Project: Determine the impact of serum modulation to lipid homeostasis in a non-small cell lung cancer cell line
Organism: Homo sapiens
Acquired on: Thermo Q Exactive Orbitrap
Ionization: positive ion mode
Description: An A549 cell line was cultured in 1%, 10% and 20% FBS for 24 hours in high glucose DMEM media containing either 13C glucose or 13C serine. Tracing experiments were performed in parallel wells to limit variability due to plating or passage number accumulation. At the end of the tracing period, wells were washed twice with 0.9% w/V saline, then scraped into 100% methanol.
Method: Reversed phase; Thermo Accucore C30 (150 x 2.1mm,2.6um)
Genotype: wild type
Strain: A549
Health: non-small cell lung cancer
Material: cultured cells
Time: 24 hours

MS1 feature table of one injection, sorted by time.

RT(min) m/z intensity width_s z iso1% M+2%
2.23 363.141 1.8e5 20 - - -
2.23 368.175 1.6e5 19 - - -
2.23 307.094 1.5e5 22 - - -
2.23 318.154 1.4e5 25 - - -
2.23 287.149 1.4e5 28 - - -
2.23 465.209 1.4e5 21 - - -
2.23 379.136 1.3e5 12 - - -
2.23 356.206 1.3e5 28 - - -
2.23 210.050 1.3e5 17 - - -
2.23 415.193 1.3e5 13 - - -
2.23 342.160 1.3e5 18 - - -
2.23 483.219 1.3e5 18 - - -
2.23 263.124 1.2e5 16 - - -
2.23 353.120 1.2e5 9 - - -
2.23 229.107 1.1e5 16 - - -
2.24 332.170 3.2e5 25 - - -
2.24 441.245 3.1e5 26 - - -
2.24 244.154 1.9e5 24 - - -
2.24 460.253 1.9e5 29 - - -
2.24 255.122 1.8e5 20 - - -
2.24 413.177 1.7e5 22 - - -
2.24 335.189 1.6e5 23 - - -
2.24 344.170 1.6e5 25 - - -
2.24 221.117 1.6e5 26 - - -
2.24 417.188 1.5e5 25 - - -
2.24 319.151 1.4e5 15 - - -
2.24 562.322 1.4e5 38 - - -
2.24 419.203 1.3e5 16 - - -
2.24 499.287 1.2e5 29 - - -
2.24 370.191 1.2e5 13 - - -
2.24 418.206 1.2e5 18 - - -
2.24 541.298 1.1e5 22 - - -
2.25 379.172 4.7e5 21 - - -
2.25 395.146 3.2e5 27 - - -
2.25 258.169 2.8e5 26 - - -
2.25 322.185 2.5e5 29 - - -
2.25 499.251 2.4e5 22 - - -
2.25 451.230 2.2e5 22 - - -
2.25 435.198 1.9e5 21 - - -
2.25 353.099 1.9e5 23 - - -
2.25 425.178 1.8e5 21 - - -
2.25 432.222 1.7e5 26 - - -
2.25 314.159 1.7e5 25 - - -
2.25 288.144 1.6e5 21 - - -
2.25 293.078 1.5e5 21 - - -
2.25 457.204 1.5e5 22 - - -
2.25 479.224 1.4e5 20 - - -
2.25 525.266 1.4e5 17 - - -
2.25 313.125 1.3e5 15 - - -
2.25 237.112 1.1e5 11 - - -
2.26 367.172 8.9e5 23 - - -
2.26 295.151 6.6e5 20 - - -
2.26 383.167 5.8e5 24 - - -
2.26 404.227 4.9e5 30 - - -
2.26 353.193 4.8e5 23 - - -
2.26 262.164 4.5e5 28 - - -
2.26 293.135 4.5e5 19 - - -
2.26 276.180 4.2e5 25 - - -
2.26 292.175 4.2e5 26 - - -
2.26 307.151 3.7e5 20 - - -
2.26 457.240 3.3e5 21 - - -
2.26 421.219 2.4e5 22 - - -
2.26 420.222 2.2e5 31 - - -
2.26 497.271 2.1e5 22 - - -
2.26 513.266 2.1e5 24 - - -
2.26 367.115 2.0e5 23 - - -
2.26 421.183 1.9e5 21 - - -
2.26 358.185 1.9e5 26 - - -
2.26 388.196 1.9e5 25 - - -
2.26 324.149 1.7e5 21 - - -
2.26 471.256 1.6e5 20 - - -
2.26 451.193 1.6e5 19 - - -
2.26 229.143 1.5e5 29 - - -
2.26 281.078 1.5e5 26 - - -
2.26 374.180 1.4e5 25 - - -
2.26 428.227 1.3e5 22 - - -
2.26 393.224 1.3e5 28 - - -
2.26 471.219 1.3e5 16 - - -
2.26 235.133 1.2e5 31 - - -
2.26 223.094 1.2e5 12 - - -
2.26 398.186 1.2e5 14 - - -
2.26 328.175 1.2e5 22 - - -
2.26 246.133 1.2e5 15 - - -
2.26 522.290 1.2e5 34 - - -
2.26 426.218 1.1e5 16 - - -
2.27 325.162 1.1e6 19 1 15 -
2.27 376.232 9.5e5 32 1 17 -
2.27 332.206 6.9e5 28 - - -
2.27 304.175 6.2e5 27 - - -
2.27 288.180 4.7e5 29 - - -
2.27 313.162 4.3e5 22 - - -
2.27 409.219 3.8e5 24 - - -
2.27 313.104 3.6e5 23 - - -
2.27 416.264 3.6e5 36 - - -
2.27 357.188 3.3e5 22 - - -
2.27 386.217 3.0e5 25 - - -
2.27 227.127 2.5e5 29 - - -
2.27 232.154 2.5e5 23 - - -
2.27 446.238 2.2e5 25 - - -
2.27 372.237 2.2e5 33 - - -
2.27 364.196 2.1e5 30 - - -
2.27 488.285 2.1e5 36 - - -
2.27 315.180 2.1e5 26 - - -
2.27 400.232 2.1e5 30 - - -
2.27 234.133 2.0e5 24 - - -
2.27 408.222 1.9e5 36 - - -
2.27 301.104 1.7e5 26 - - -
2.27 415.230 1.7e5 25 - - -
2.27 211.133 1.7e5 31 - - -
2.27 256.154 1.6e5 23 - - -
2.27 237.109 1.6e5 22 - - -
2.27 269.078 1.6e5 24 - - -
2.27 406.207 1.5e5 26 - - -
2.27 449.214 1.5e5 22 - - -
2.27 502.300 1.5e5 36 - - -
2.27 275.168 1.4e5 22 - - -
2.27 493.240 1.3e5 21 - - -
2.27 289.164 1.3e5 29 - - -
2.27 509.235 1.2e5 15 - - -
2.27 463.229 1.2e5 12 - - -
2.27 661.245 1.1e5 14 - - -
2.28 381.188 1.0e6 21 1 16 -
2.28 341.157 1.0e6 21 - - -
2.28 311.146 9.8e5 20 - - -
2.28 337.162 8.9e5 19 1 13 -
2.28 348.201 7.5e5 28 - - -
2.28 392.227 7.4e5 31 - - -
2.28 399.198 7.2e5 22 1 14 -
2.28 355.115 7.1e5 25 1 15 -
2.28 302.196 7.0e5 26 - - -
2.28 432.259 6.9e5 34 1 18 -
2.28 339.178 6.7e5 21 - - -
2.28 351.177 6.2e5 22 1 15 -
2.28 355.172 6.1e5 21 - - -
2.28 418.243 5.8e5 37 1 17 -
2.28 374.217 5.7e5 29 - - -
2.28 311.089 5.7e5 20 - - -
2.28 316.175 5.5e5 26 - - -
2.28 395.204 5.2e5 22 - - -
2.28 369.131 5.1e5 25 - - -
2.28 441.209 5.1e5 21 - - -
2.28 353.136 5.0e5 25 - - -
2.28 388.232 4.9e5 29 - - -
2.28 327.177 4.8e5 22 - - -
2.28 330.190 4.5e5 26 - - -
2.28 358.222 4.4e5 29 - - -
2.28 281.135 4.3e5 19 - - -
2.28 269.136 4.3e5 16 - - -
2.28 390.212 4.1e5 27 - - -
2.28 295.094 4.0e5 21 - - -
2.28 423.198 4.0e5 22 - - -
2.28 321.130 3.9e5 21 - - -
2.28 437.214 3.7e5 21 - - -
2.28 413.214 3.7e5 26 - - -
2.28 306.191 3.6e5 29 - - -
2.28 453.209 3.5e5 19 - - -
2.28 246.170 3.4e5 26 - - -
2.28 376.196 3.2e5 27 - - -
2.28 299.146 3.2e5 19 - - -
2.28 300.180 3.1e5 25 - - -
2.28 430.243 3.1e5 29 - - -
2.28 286.164 3.1e5 24 - - -
2.28 425.157 2.7e5 26 - - -
2.28 506.295 2.6e5 38 - - -
2.28 379.151 2.5e5 27 - - -
2.28 481.240 2.5e5 25 - - -
2.28 381.131 2.4e5 27 - - -
2.28 337.104 2.4e5 24 - - -
2.28 276.144 2.3e5 25 - - -
2.28 297.109 2.2e5 25 - - -
2.28 474.269 2.1e5 36 - - -
2.28 422.238 1.9e5 32 - - -
2.28 407.167 1.9e5 19 - - -
2.28 504.280 1.9e5 30 - - -
2.28 299.089 1.9e5 26 - - -
2.28 223.133 1.8e5 29 - - -
2.28 411.235 1.8e5 27 - - -
2.28 458.274 1.7e5 39 - - -
2.28 343.210 1.6e5 37 - - -
2.28 293.172 1.6e5 23 - - -
2.28 423.141 1.4e5 21 - - -
2.28 455.261 1.4e5 29 - - -
2.28 285.109 1.4e5 27 - - -
2.28 370.222 1.4e5 28 - - -
2.28 371.167 1.3e5 17 - - -
2.28 225.112 1.3e5 29 - - -
2.28 337.204 1.3e5 22 - - -
2.28 299.109 1.3e5 15 - - -
2.28 385.125 1.3e5 28 - - -
2.28 437.157 1.2e5 27 - - -
2.28 466.264 1.2e5 37 - - -
2.28 564.338 1.2e5 38 - - -
2.28 328.211 1.2e5 32 - - -
2.28 294.191 1.2e5 28 - - -
2.28 391.209 1.2e5 19 - - -
2.28 481.277 1.1e5 11 - - -
2.28 297.073 1.1e5 7 - - -
2.29 339.120 9.6e5 26 1 15 -
2.29 341.099 9.2e5 40 - - -
2.29 369.188 8.6e5 23 - - -
